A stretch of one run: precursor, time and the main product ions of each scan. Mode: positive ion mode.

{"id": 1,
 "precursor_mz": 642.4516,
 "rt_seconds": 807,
 "productMz": [642.4546, 626.4388, 625.4457, 624.4416, 540.3491, 473.2960, 405.2327, 390.2022, 376.1888, 364.1906, 351.1791, 350.1734, 249.1308, 248.1272, 230.1171, 215.1323, 202.1217, 174.0935],
 "i": [100.0, 13.3, 39.9, 97.7, 13.3, 7.6, 7.7, 8.5, 15.1, 6.7, 8.4, 7.9, 6.6, 46.8, 9.9, 8.6, 15.9, 8.3]}

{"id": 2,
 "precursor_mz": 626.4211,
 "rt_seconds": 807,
 "productMz": [626.4246, 624.5165, 623.4847, 599.4186, 598.4238, 567.4731, 347.2549, 317.2114, 203.1380, 192.1776, 190.0812, 150.0665, 149.1261, 149.0967, 149.0685, 133.0795, 109.0678, 81.0697],
 "i": [100.0, 19.3, 37.6, 34.7, 27.7, 15.3, 25.2, 15.7, 18.2, 14.6, 16.8, 14.6, 17.9, 16.4, 15.3, 13.9, 15.3, 15.7]}

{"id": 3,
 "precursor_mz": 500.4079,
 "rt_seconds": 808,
 "productMz": [498.3949, 498.3396, 457.2706, 411.2823, 349.2632, 217.1416, 216.1373, 203.1283, 202.1174, 201.1165, 173.0854, 172.0713, 168.0721, 157.0844, 147.0658, 123.0856, 95.0515, 84.0404],
 "i": [4.9, 6.4, 6.1, 3.6, 3.5, 12.4, 100.0, 3.8, 4.5, 24.7, 4.8, 3.3, 3.2, 3.2, 3.2, 4.4, 3.9, 3.4]}

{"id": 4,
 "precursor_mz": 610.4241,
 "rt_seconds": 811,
 "productMz": [610.4261, 607.4655, 526.3328, 459.2746, 458.2684, 392.2186, 362.1741, 348.1577, 338.1696, 337.1651, 336.1608, 205.1052, 204.1004, 189.1280, 187.1040, 165.0918, 149.0949, 135.1154],
 "i": [100.0, 15.0, 29.8, 6.6, 6.9, 13.1, 14.5, 7.3, 6.2, 37.7, 7.0, 14.8, 74.2, 6.6, 7.7, 15.8, 13.0, 5.5]}

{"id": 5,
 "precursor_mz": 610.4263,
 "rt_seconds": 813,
 "productMz": [610.4235, 608.4562, 607.4548, 564.4381, 527.3352, 526.3342, 458.2658, 392.2189, 362.1749, 348.1612, 338.1700, 337.1670, 205.1044, 204.1017, 187.1029, 181.1227, 173.0845, 165.0912],
 "i": [99.2, 8.9, 32.5, 10.1, 12.9, 24.2, 7.2, 7.9, 15.6, 7.4, 11.6, 24.0, 8.0, 100.0, 6.4, 9.3, 8.0, 48.0]}

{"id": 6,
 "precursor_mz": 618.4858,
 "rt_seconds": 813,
 "productMz": [618.4841, 616.4745, 362.1743, 339.2911, 337.1649, 336.1575, 218.1480, 217.1453, 216.1388, 204.1033, 202.1213, 201.1152, 188.1067, 186.0924, 174.0920, 173.0814, 172.0749, 149.0965],
 "i": [72.0, 98.6, 8.3, 11.5, 13.8, 7.3, 7.2, 65.6, 100.0, 8.2, 23.9, 60.1, 10.5, 7.1, 7.6, 7.8, 10.5, 7.3]}

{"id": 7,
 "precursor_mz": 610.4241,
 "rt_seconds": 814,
 "productMz": [610.4268, 608.4591, 607.4551, 564.4399, 562.4306, 527.3401, 526.3313, 429.3714, 427.3618, 337.1660, 217.1241, 205.1066, 204.1031, 181.1211, 166.0952, 165.0902, 163.1110, 145.0993],
 "i": [65.3, 8.0, 31.6, 13.2, 5.2, 5.8, 13.4, 8.1, 5.2, 25.5, 9.1, 5.7, 41.4, 21.7, 15.2, 100.0, 5.9, 5.6]}

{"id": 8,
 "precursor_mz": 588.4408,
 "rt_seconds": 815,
 "productMz": [588.4388, 576.4412, 575.4332, 573.4270, 570.4960, 530.3670, 502.3315, 488.3166, 377.1961, 322.1461, 320.1278, 310.3088, 309.1324, 308.1260, 307.1187, 264.2697, 177.0552, 145.0262],
 "i": [100.0, 13.4, 4.8, 4.7, 5.1, 7.3, 6.1, 4.4, 5.1, 4.4, 4.7, 7.1, 4.1, 18.2, 9.0, 10.6, 36.2, 8.6]}

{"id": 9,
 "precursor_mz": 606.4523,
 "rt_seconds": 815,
 "productMz": [606.4526, 604.4937, 604.4141, 603.5114, 603.4565, 603.4091, 590.5583, 585.4898, 579.4685, 565.4304, 564.4313, 563.4343, 526.3354, 399.3252, 292.2635, 181.1225, 177.0953, 165.0912],
 "i": [75.5, 21.7, 17.2, 14.8, 15.5, 23.7, 17.2, 12.7, 11.8, 12.5, 13.3, 22.8, 12.9, 12.3, 14.8, 26.2, 13.3, 100.0]}

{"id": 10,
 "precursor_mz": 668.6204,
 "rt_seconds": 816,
 "productMz": [668.6201, 666.6191, 666.4940, 665.5673, 665.4920, 651.6422, 650.6368, 608.3972, 607.4028, 593.4508, 318.3012, 301.1593, 300.2811, 298.2718, 282.2764, 280.2623, 262.2509, 145.0607],
 "i": [100.0, 9.4, 10.7, 10.6, 20.3, 11.1, 28.5, 10.4, 9.0, 9.2, 16.7, 10.9, 13.4, 10.2, 15.6, 16.6, 15.2, 9.5]}

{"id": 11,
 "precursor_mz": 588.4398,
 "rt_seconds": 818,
 "productMz": [588.4395, 586.5059, 585.4903, 576.4406, 569.4907, 530.3568, 523.4620, 502.3312, 460.2837, 362.1787, 351.3443, 334.1522, 310.3061, 308.1259, 307.1219, 279.1280, 177.0522, 133.0990],
 "i": [100.0, 10.5, 8.9, 17.5, 16.3, 8.6, 10.2, 10.7, 9.2, 8.6, 11.0, 8.3, 9.7, 25.9, 19.6, 11.4, 9.6, 8.7]}

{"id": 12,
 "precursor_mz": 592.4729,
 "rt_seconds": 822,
 "productMz": [592.4743, 590.5635, 590.4669, 589.5148, 589.4343, 577.4485, 576.4398, 549.4124, 548.4115, 327.3346, 310.3127, 309.1299, 308.1261, 217.1450, 202.1211, 188.1087, 177.0552, 165.0894],
 "i": [100.0, 2.5, 22.4, 2.8, 6.6, 16.3, 23.4, 5.2, 6.3, 2.9, 8.5, 2.9, 3.6, 4.7, 11.7, 4.4, 6.2, 2.5]}

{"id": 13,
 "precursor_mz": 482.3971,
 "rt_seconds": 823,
 "productMz": [482.3979, 426.3335, 219.1583, 218.1532, 202.1215, 190.1212, 189.1175, 188.1075, 174.0941],
 "i": [18.9, 4.2, 15.8, 100.0, 4.5, 5.2, 2.1, 3.1, 2.7]}

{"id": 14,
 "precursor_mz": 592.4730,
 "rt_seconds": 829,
 "productMz": [592.4724, 590.4689, 578.4502, 577.4452, 576.4412, 565.4519, 564.4366, 563.4297, 549.4095, 548.4124, 532.4178, 217.1462, 214.1212, 203.1240, 202.1228, 189.1154, 187.1003, 173.0826],
 "i": [100.0, 4.1, 1.4, 8.8, 22.2, 1.2, 1.9, 1.8, 2.1, 8.1, 1.6, 3.4, 1.4, 1.6, 6.0, 1.3, 1.2, 1.3]}

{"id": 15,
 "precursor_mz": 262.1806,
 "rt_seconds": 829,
 "productMz": [262.1815, 245.1625, 215.8910, 179.1044, 175.1539, 165.1091, 87.0469],
 "i": [100.0, 7.2, 3.7, 3.9, 3.3, 4.4, 6.4]}

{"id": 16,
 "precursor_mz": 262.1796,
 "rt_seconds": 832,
 "productMz": [262.1821, 233.8793, 220.1745, 215.1019, 191.0977, 189.0795, 177.0909, 163.1014, 146.0995, 139.1084, 121.0702],
 "i": [100.0, 5.0, 5.9, 5.0, 8.0, 11.6, 5.7, 4.3, 3.6, 6.6, 5.0]}

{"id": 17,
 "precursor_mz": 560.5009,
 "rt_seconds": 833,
 "productMz": [560.5031, 558.5265, 558.4781, 558.4086, 558.2987, 557.4564, 546.5157, 515.3160, 351.0048, 300.2805, 295.2838, 294.2799, 282.2828, 264.2710, 263.2484, 176.1541, 153.1353, 140.1419],
 "i": [100.0, 14.4, 6.5, 7.7, 4.4, 11.2, 8.7, 5.6, 4.2, 5.2, 19.5, 72.2, 21.6, 9.3, 4.3, 4.2, 4.8, 4.1]}

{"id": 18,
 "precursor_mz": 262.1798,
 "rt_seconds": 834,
 "productMz": [262.1807, 245.1507, 239.8721, 235.9130, 220.1420, 220.0914, 210.9891, 206.1214, 194.1095, 189.1034, 187.1150, 175.1125, 164.0717, 161.0956, 145.0982, 123.1156, 121.1049, 116.9726],
 "i": [100.0, 4.8, 6.6, 3.8, 3.4, 4.1, 3.8, 5.4, 4.8, 6.6, 5.9, 4.3, 5.5, 5.0, 3.2, 6.4, 5.0, 4.3]}

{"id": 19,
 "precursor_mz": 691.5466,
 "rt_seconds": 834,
 "productMz": [691.5497, 689.5788, 689.5023, 688.5881, 688.5570, 688.4302, 431.2874, 415.2859, 408.7624, 383.9007, 354.2664, 353.2660, 351.2465, 313.2734, 218.1575, 213.1704, 159.1156, 101.0664],
 "i": [100.0, 0.8, 2.3, 1.5, 1.5, 0.6, 0.7, 1.4, 0.7, 0.9, 1.2, 3.1, 0.7, 1.4, 0.7, 0.8, 0.7, 0.7]}

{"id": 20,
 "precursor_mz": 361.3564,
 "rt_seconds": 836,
 "productMz": [361.3562, 359.1420, 349.1868, 346.3398, 343.1476, 295.1568, 285.1299, 270.0773, 221.0633, 220.1932, 207.1417, 149.1082, 142.0249, 141.0892, 135.0920, 133.0538, 123.0906, 123.0696],
 "i": [100.0, 6.7, 3.2, 6.2, 3.4, 3.8, 4.6, 3.8, 6.4, 3.9, 4.2, 4.2, 3.8, 3.8, 3.4, 4.6, 13.7, 3.2]}

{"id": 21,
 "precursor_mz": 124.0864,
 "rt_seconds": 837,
 "productMz": [124.0862, 124.0368, 123.9594, 123.0813],
 "i": [100.0, 3.9, 10.5, 4.9]}

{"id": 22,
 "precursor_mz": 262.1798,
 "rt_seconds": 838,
 "productMz": [262.1820, 260.2333, 245.1536, 217.1507, 205.1119, 189.0958, 174.0681, 173.0959, 161.1082, 147.0795, 133.0830],
 "i": [100.0, 5.4, 5.4, 6.6, 4.4, 8.3, 5.1, 3.9, 8.3, 6.6, 6.1]}

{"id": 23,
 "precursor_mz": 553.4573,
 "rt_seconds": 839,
 "productMz": [553.4568, 551.6281, 550.6232, 550.5082, 364.2589, 323.2597, 313.2804, 285.2379, 268.2589, 249.2099, 187.1587, 165.1262, 163.1489, 133.1014, 131.0864, 119.0860, 117.9580, 109.1004],
 "i": [100.0, 4.2, 10.4, 4.5, 4.9, 4.2, 5.5, 9.6, 4.4, 4.0, 5.5, 4.1, 8.6, 5.5, 4.0, 3.7, 4.5, 8.0]}

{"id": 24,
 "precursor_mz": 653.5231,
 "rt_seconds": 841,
 "productMz": [653.5277, 651.4830, 650.4569, 635.5591, 634.5364, 633.6190, 632.6202, 616.5370, 548.4135, 377.3055, 353.2701, 346.2909, 280.2617, 265.2707, 264.2683, 263.2055, 163.1457, 121.0993],
 "i": [100.0, 3.1, 2.7, 2.4, 3.0, 2.4, 3.8, 4.1, 2.8, 3.3, 2.2, 2.8, 3.8, 3.6, 6.7, 2.3, 2.8, 3.2]}

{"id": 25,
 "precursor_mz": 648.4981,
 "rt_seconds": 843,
 "productMz": [648.4999, 645.4901, 633.4770, 632.4702, 631.4897, 630.4894, 616.4655, 615.4687, 364.1894, 349.1675, 348.1680, 336.1598, 322.1398, 321.1378, 313.2744, 296.1234, 292.0979, 202.1225],
 "i": [14.8, 6.7, 16.8, 33.4, 39.3, 100.0, 10.5, 28.4, 21.1, 6.8, 5.9, 8.8, 6.8, 10.4, 5.3, 18.9, 6.6, 7.2]}

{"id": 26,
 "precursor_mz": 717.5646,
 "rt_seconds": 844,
 "productMz": [717.5657, 715.5556, 715.4730, 714.5514, 697.5527, 599.5049, 575.5092, 439.1972, 423.3527, 339.3094, 307.2599, 197.0799, 184.0738, 181.0983, 149.0954, 133.0979, 109.1011, 95.0791],
 "i": [100.0, 4.4, 2.6, 4.4, 2.9, 2.6, 4.0, 3.0, 3.1, 2.2, 2.3, 3.1, 2.9, 2.3, 3.1, 2.4, 3.3, 2.2]}

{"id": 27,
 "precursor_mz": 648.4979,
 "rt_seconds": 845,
 "productMz": [648.5048, 646.5301, 646.4310, 634.5806, 632.4699, 631.4930, 630.4899, 615.4636, 430.3563, 429.3696, 364.1910, 349.1673, 296.1218, 264.2713, 262.2513, 216.1384, 202.1276, 189.0930],
 "i": [47.9, 35.6, 19.5, 18.2, 66.7, 71.3, 100.0, 53.8, 21.4, 26.4, 52.1, 33.7, 30.0, 57.4, 21.1, 59.1, 18.8, 19.1]}

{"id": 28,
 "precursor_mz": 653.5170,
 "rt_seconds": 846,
 "productMz": [653.5205, 651.5007, 650.5346, 650.4662, 634.5691, 633.6328, 632.6337, 632.4855, 615.5276, 376.2933, 375.2833, 346.2495, 326.2370, 307.2610, 280.2608, 275.1635, 264.2651, 81.0303],
 "i": [100.0, 18.3, 5.7, 7.6, 6.6, 9.7, 12.1, 8.7, 10.2, 6.5, 12.1, 5.7, 5.8, 5.7, 10.9, 6.1, 5.6, 6.7]}

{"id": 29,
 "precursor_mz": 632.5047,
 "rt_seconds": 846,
 "productMz": [632.5010, 630.4739, 629.5209, 629.4835, 615.5334, 615.4882, 417.3660, 416.3501, 351.1774, 338.1917, 310.1512, 268.3021, 217.1454, 216.1406, 202.1210, 201.1159, 189.0928, 178.1199],
 "i": [100.0, 32.3, 28.4, 32.9, 29.5, 20.5, 17.1, 59.0, 14.3, 14.3, 18.3, 14.6, 33.4, 66.8, 26.7, 27.0, 15.5, 23.3]}

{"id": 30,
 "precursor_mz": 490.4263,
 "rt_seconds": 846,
 "productMz": [490.4314, 487.3660, 474.4024, 473.4012, 309.1392, 258.1482, 232.1320, 208.1078, 207.1017, 195.1073, 189.1298, 166.0947, 165.0904, 149.0946, 147.0790, 137.0998, 127.0387, 119.0862],
 "i": [6.7, 5.4, 21.5, 86.7, 3.8, 4.0, 4.2, 4.4, 100.0, 5.3, 3.8, 3.8, 31.4, 9.9, 5.5, 3.0, 2.8, 5.4]}

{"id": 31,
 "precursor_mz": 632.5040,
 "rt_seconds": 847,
 "productMz": [632.5030, 630.5044, 629.5142, 616.5409, 615.5361, 417.3631, 416.3572, 415.3520, 364.1920, 347.2580, 324.1704, 217.1409, 216.1371, 215.1310, 203.1239, 202.1242, 201.1160, 178.1205],
 "i": [100.0, 42.3, 53.4, 8.6, 10.4, 12.9, 24.1, 10.9, 8.8, 22.7, 9.1, 15.3, 50.6, 9.4, 9.4, 14.9, 11.0, 22.0]}

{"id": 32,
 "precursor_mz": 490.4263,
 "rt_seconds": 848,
 "productMz": [488.4103, 488.3838, 487.3963, 487.3376, 475.4063, 474.3973, 473.6589, 473.3984, 473.3195, 436.9767, 232.1301, 208.1020, 207.1020, 195.0994, 175.1114, 166.0929, 165.0906, 149.0950],
 "i": [4.7, 4.1, 3.8, 4.6, 11.2, 19.5, 3.8, 100.0, 4.1, 3.6, 6.8, 10.2, 66.7, 4.0, 4.0, 4.4, 29.4, 10.1]}

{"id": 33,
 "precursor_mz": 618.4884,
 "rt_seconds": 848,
 "productMz": [618.4899, 616.5724, 616.5301, 616.4729, 615.5381, 615.4868, 615.4442, 604.4712, 603.4554, 602.4553, 599.5515, 574.4213, 573.5080, 334.2425, 323.2531, 295.1177, 217.1465, 202.1229],
 "i": [100.0, 5.6, 9.4, 5.4, 24.1, 4.8, 6.5, 13.6, 6.3, 35.9, 5.4, 8.6, 4.5, 4.6, 7.3, 4.8, 12.9, 13.7]}

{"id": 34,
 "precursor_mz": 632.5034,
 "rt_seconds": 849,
 "productMz": [632.5035, 630.5057, 630.4877, 629.5117, 617.4630, 616.4797, 416.3510, 415.3584, 349.1707, 217.1452, 216.1369, 202.1199, 201.1143, 189.1112, 173.0830, 172.0717, 149.0938, 145.0894],
 "i": [100.0, 28.2, 31.5, 47.4, 8.9, 15.6, 10.2, 28.9, 24.7, 43.1, 88.0, 15.9, 68.4, 7.6, 12.0, 8.7, 7.6, 7.9]}

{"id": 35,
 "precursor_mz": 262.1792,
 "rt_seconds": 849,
 "productMz": [262.1773, 251.8972, 245.1598, 233.0304, 220.1321, 219.1304, 217.0753, 206.1260, 202.0963, 189.0895, 165.0844, 123.1126, 119.0835, 79.9445],
 "i": [100.0, 1.6, 4.3, 3.3, 1.2, 2.5, 2.7, 4.0, 2.9, 5.8, 1.9, 2.9, 1.6, 3.1]}

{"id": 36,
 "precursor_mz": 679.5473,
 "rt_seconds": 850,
 "productMz": [679.5493, 677.5682, 677.5212, 677.4056, 676.6075, 660.5884, 643.5891, 631.4053, 538.4837, 537.4971, 339.2480, 328.7514, 282.2754, 280.2658, 280.1415, 264.2681, 227.1747, 117.0922],
 "i": [100.0, 2.8, 5.3, 5.8, 1.5, 4.3, 1.3, 1.9, 2.5, 3.8, 2.7, 1.6, 1.7, 3.5, 1.4, 2.0, 1.3, 1.4]}

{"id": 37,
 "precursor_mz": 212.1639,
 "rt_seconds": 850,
 "productMz": [132.8288, 131.0899, 130.0868, 102.0935],
 "i": [7.8, 16.8, 100.0, 18.4]}

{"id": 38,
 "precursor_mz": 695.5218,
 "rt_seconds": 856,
 "productMz": [695.5266, 693.6130, 693.5392, 693.2021, 692.9510, 692.8699, 692.5026, 692.4579, 677.5057, 676.6261, 421.3509, 415.2810, 397.2698, 387.2239, 375.2866, 371.2175, 312.6945, 82.9438],
 "i": [100.0, 20.7, 24.1, 11.0, 7.6, 8.3, 18.9, 23.9, 19.1, 7.6, 7.2, 27.7, 11.2, 8.8, 18.2, 7.2, 8.8, 9.8]}

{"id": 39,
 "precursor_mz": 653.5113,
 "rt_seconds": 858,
 "productMz": [653.5117, 651.4843, 650.5357, 650.4953, 650.4510, 650.4194, 632.5072, 617.4761, 615.8594, 615.5483, 595.5051, 592.4730, 588.5414, 275.1649, 206.0102, 157.1241, 108.0791, 83.0839],
 "i": [100.0, 5.0, 4.6, 4.0, 4.4, 2.1, 2.1, 3.1, 2.1, 2.4, 3.2, 2.5, 2.2, 2.5, 2.4, 2.0, 2.3, 2.6]}

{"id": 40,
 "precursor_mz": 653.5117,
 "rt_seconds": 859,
 "productMz": [653.5101, 651.4944, 650.5262, 634.5465, 633.5082, 612.3150, 527.3279, 503.4297, 478.6600, 421.2583, 376.2440, 375.2856, 293.2738, 284.2912, 263.1650, 140.1107, 111.1165, 108.0887],
 "i": [100.0, 3.3, 5.0, 2.5, 1.7, 1.8, 1.6, 1.6, 1.8, 1.8, 1.9, 1.9, 1.8, 3.1, 1.7, 2.0, 1.6, 1.8]}

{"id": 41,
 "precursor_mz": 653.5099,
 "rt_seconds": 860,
 "productMz": [653.5105, 650.4761, 650.3933, 632.4933, 617.5318, 612.4463, 595.5146, 588.5562, 456.3020, 369.2479, 349.1657, 327.3054, 308.2722, 302.2181, 293.1744, 264.2765, 236.2392, 117.0873],
 "i": [100.0, 2.6, 1.2, 1.8, 1.0, 1.0, 0.9, 0.9, 1.0, 1.2, 0.8, 1.0, 1.0, 0.9, 0.9, 0.9, 0.9, 1.0]}

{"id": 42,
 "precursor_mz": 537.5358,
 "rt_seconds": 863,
 "productMz": [537.5341, 482.4054, 310.3080, 300.3037, 299.3046, 284.2997, 283.2804, 282.2797, 281.2954, 254.2481],
 "i": [100.0, 2.5, 5.4, 2.7, 22.1, 1.9, 16.6, 92.4, 15.8, 3.9]}

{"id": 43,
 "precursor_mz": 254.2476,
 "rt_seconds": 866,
 "productMz": [254.2500, 237.1942, 213.2372, 212.2341, 195.2088, 172.0870, 171.1132, 134.1015, 126.1392, 95.0812],
 "i": [100.0, 4.3, 11.0, 19.6, 7.5, 5.9, 9.4, 8.3, 5.1, 6.4]}

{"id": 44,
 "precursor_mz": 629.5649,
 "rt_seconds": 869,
 "productMz": [629.5561, 627.5775, 626.4683, 616.4648, 611.5497, 577.4434, 367.2078, 366.2080, 350.1685, 338.1724, 323.2553, 321.2331, 309.2827, 202.1200, 151.0757, 147.1152, 135.1156, 81.0690],
 "i": [100.0, 43.0, 26.8, 55.1, 31.5, 31.5, 25.9, 23.2, 23.6, 49.1, 37.0, 24.5, 23.2, 50.0, 32.9, 32.9, 25.5, 25.5]}

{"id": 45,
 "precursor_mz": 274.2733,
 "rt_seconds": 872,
 "productMz": [274.2706, 256.9475, 245.1349, 241.1990, 235.0129, 153.0947, 150.0515, 110.0958],
 "i": [100.0, 10.1, 10.9, 9.4, 7.2, 8.7, 12.7, 9.4]}

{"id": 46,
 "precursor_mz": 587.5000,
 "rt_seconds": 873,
 "productMz": [587.4998, 585.4762, 584.5577, 576.4360, 524.0790, 489.3276, 487.4111, 471.1895, 319.2449, 311.1369, 277.1566, 264.1723, 263.1606, 227.0819, 182.1295, 179.1044, 165.1253, 97.1019],
 "i": [100.0, 14.5, 3.5, 11.4, 2.4, 2.3, 3.7, 2.3, 2.1, 2.0, 2.4, 3.4, 13.6, 1.9, 2.0, 2.0, 2.6, 2.0]}

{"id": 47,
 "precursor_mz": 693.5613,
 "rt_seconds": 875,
 "productMz": [693.5640, 691.5703, 691.5168, 691.4551, 690.5724, 675.6056, 652.4387, 555.3663, 549.3518, 508.3388, 491.3117, 433.2731, 375.2972, 375.2300, 353.2685, 332.8990, 282.1713, 108.0872],
 "i": [100.0, 1.9, 2.7, 4.6, 2.5, 2.0, 1.8, 2.1, 1.7, 1.8, 1.8, 1.7, 1.8, 1.7, 3.3, 1.7, 1.6, 2.9]}

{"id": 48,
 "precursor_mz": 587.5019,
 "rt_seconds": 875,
 "productMz": [587.5031, 585.5878, 585.4845, 584.6031, 576.4396, 521.4567, 445.7230, 385.3456, 344.9248, 329.2456, 322.3492, 309.1281, 273.1741, 263.1613, 188.0694, 167.1059, 154.1427, 125.0602],
 "i": [100.0, 11.2, 31.2, 8.0, 12.6, 7.0, 11.2, 8.9, 8.7, 7.3, 8.0, 8.2, 8.7, 19.9, 9.4, 8.4, 7.7, 6.8]}

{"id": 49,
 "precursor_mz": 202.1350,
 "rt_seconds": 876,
 "productMz": [202.1353, 185.1121, 179.9635, 155.9824, 151.9846, 122.0546, 121.9808, 120.0563, 114.9495, 110.0813],
 "i": [58.4, 7.9, 3.8, 5.5, 2.7, 4.5, 3.4, 100.0, 5.2, 4.8]}

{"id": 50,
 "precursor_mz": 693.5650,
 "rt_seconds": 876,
 "productMz": [693.5637, 691.5799, 691.4719, 690.5777, 690.5168, 690.3945, 677.5820, 550.3201, 438.2905, 415.2771, 387.2347, 380.2848, 375.2834, 353.2834, 277.1709, 219.7953, 175.1326, 81.0309],
 "i": [100.0, 3.5, 3.1, 1.2, 1.9, 1.4, 1.2, 1.4, 1.6, 1.6, 1.3, 1.2, 1.6, 1.4, 1.3, 1.3, 1.3, 1.4]}

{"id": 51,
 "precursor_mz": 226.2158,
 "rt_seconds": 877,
 "productMz": [226.2173, 208.1835, 207.1827, 202.9982, 187.9844, 186.9780, 184.2064, 179.9770, 161.9706, 158.9619, 153.0689, 143.9528, 143.1154, 141.0025, 114.0953, 90.9747, 86.0650, 82.9223],
 "i": [100.0, 4.0, 4.0, 3.4, 3.8, 3.4, 33.4, 6.0, 3.7, 16.1, 4.1, 2.9, 8.4, 5.2, 5.8, 21.5, 2.9, 3.5]}

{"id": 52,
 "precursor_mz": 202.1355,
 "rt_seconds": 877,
 "productMz": [202.1368, 200.2432, 184.2086, 178.9970, 167.1075, 159.9680, 155.9719, 142.1564, 141.9350, 138.0902, 122.0546, 120.0573, 114.0937, 102.1166, 98.0749, 92.0079],
 "i": [48.4, 4.4, 3.5, 2.9, 4.1, 2.9, 6.8, 4.2, 3.0, 2.0, 6.4, 100.0, 6.0, 3.7, 3.7, 3.1]}

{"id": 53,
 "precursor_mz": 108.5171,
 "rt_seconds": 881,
 "productMz": [98.9498, 96.0089, 87.0055],
 "i": [40.4, 61.5, 100.0]}

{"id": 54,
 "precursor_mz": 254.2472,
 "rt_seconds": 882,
 "productMz": [254.2488, 233.9019, 222.8961, 219.8539, 213.2347, 212.2462, 211.2150, 208.9946, 208.8813, 208.0948, 195.2120, 173.0835, 128.1449, 111.1192, 100.0678, 83.0870],
 "i": [100.0, 5.3, 4.8, 4.1, 2.2, 10.7, 3.9, 4.4, 5.6, 5.1, 6.8, 3.6, 4.9, 4.3, 4.4, 7.2]}

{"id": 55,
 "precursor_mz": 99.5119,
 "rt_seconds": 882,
 "productMz": [98.0062, 97.1059, 97.0098, 96.0076, 88.0033, 87.0032, 86.9229, 77.9988],
 "i": [17.5, 6.5, 100.0, 75.6, 42.4, 53.5, 11.1, 28.6]}

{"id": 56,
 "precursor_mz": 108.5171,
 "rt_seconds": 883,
 "productMz": [105.0783, 105.0112, 102.9057, 100.0149, 99.9001, 98.0120, 97.9468, 96.0098, 95.0074, 87.0030],
 "i": [6.0, 13.4, 20.3, 15.5, 9.5, 100.0, 8.6, 23.7, 19.0, 35.8]}

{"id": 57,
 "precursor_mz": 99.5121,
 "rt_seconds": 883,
 "productMz": [97.0091, 96.0093, 90.9455, 88.0038, 87.1060, 87.0047, 78.9987, 74.9421],
 "i": [70.4, 49.4, 10.1, 36.5, 12.4, 100.0, 10.6, 8.0]}

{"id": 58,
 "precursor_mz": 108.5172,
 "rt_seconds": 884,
 "productMz": [106.0135, 101.0997, 99.0170, 98.0973, 98.0139, 96.0646, 96.0091, 95.0117, 92.9594, 87.0036, 86.0065, 85.0070],
 "i": [35.2, 5.0, 19.2, 5.0, 86.8, 6.8, 89.5, 21.5, 9.6, 100.0, 28.8, 11.9]}

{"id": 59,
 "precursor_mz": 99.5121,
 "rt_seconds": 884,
 "productMz": [98.0074, 97.0100, 96.0079, 95.9787, 93.0019, 92.9476, 90.9466, 89.1108, 89.0026, 88.0047, 87.0785, 87.0038, 86.9603, 78.9998],
 "i": [15.2, 100.0, 20.4, 7.5, 6.8, 3.0, 4.3, 2.4, 2.8, 43.8, 2.5, 46.5, 5.0, 6.2]}

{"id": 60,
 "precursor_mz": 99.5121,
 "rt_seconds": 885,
 "productMz": [98.0075, 97.0091, 96.0093, 92.9487, 90.9423, 89.0016, 88.0042, 87.9636, 87.0938, 87.0039, 84.9932, 79.0009, 77.9981, 74.9371],
 "i": [9.4, 100.0, 51.0, 2.4, 2.9, 5.4, 35.2, 2.9, 3.2, 33.6, 3.2, 4.6, 9.3, 2.5]}

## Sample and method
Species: Mus musculus
Instrument: Bruker impact HD (Q-TOF)
Preparation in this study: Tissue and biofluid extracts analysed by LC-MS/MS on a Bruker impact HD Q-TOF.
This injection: time: embryonic day 17.5
Study: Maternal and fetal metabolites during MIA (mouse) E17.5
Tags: Microbiome, pregnancy, fetomaternal
